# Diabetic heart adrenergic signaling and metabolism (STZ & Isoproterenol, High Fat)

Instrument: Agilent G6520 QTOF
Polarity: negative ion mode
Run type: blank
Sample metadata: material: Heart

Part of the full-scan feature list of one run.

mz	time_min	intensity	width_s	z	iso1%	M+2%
442.135	28.46	6.2e2	57	-	-	-
330.974	28.46	6.0e2	7	-	-	-
673.478	28.46	5.6e2	49	-	-	-
171.100	28.46	5.4e2	4	-	-	-
519.368	28.46	5.3e2	28	-	-	-
407.272	28.48	8.1e2	39	-	-	-
130.088	28.48	5.5e2	6	-	-	-
440.875	28.48	5.3e2	23	-	-	-
177.040	28.49	6.9e2	15	-	-	-
276.932	28.49	5.8e2	39	-	-	-
337.895	28.51	5.6e2	16	-	-	-
487.288	28.51	5.5e2	4	-	-	-
332.859	28.54	7.1e2	10	-	-	-
316.879	28.56	8.2e2	26	-	-	-
233.049	28.56	6.9e2	9	-	-	-
338.890	28.56	5.5e2	12	-	-	-
155.948	28.58	7.1e2	17	-	-	-
330.918	28.59	1.0e3	92	-	-	-
174.956	28.59	7.3e2	21	-	-	-
138.941	28.59	7.3e2	11	-	-	-
171.103	28.59	6.1e2	10	-	-	-
422.231	28.61	9.8e2	31	-	-	-
311.912	28.61	6.7e2	18	-	-	-
636.216	28.63	5.9e2	27	-	-	-
130.993	28.63	5.3e2	14	-	-	-
748.480	28.64	7.4e2	21	-	-	-
171.137	28.64	6.4e2	17	-	-	-
380.900	28.64	5.9e2	17	-	-	-
233.924	28.66	1.1e3	76	-	-	-
330.977	28.66	7.1e2	13	-	-	-
248.976	28.68	1.1e3	12	-	-	-
280.237	28.68	8.3e2	97	-	-	-
280.906	28.68	7.9e2	36	-	-	-
393.288	28.68	7.1e2	27	-	-	-
337.901	28.68	6.8e2	20	-	-	-
157.123	28.68	6.3e2	54	-	-	-
335.899	28.68	6.3e2	6	-	-	-
461.284	28.68	5.8e2	16	-	-	-
302.929	28.69	7.5e2	10	-	-	-
722.475	28.69	7.3e2	23	-	-	-
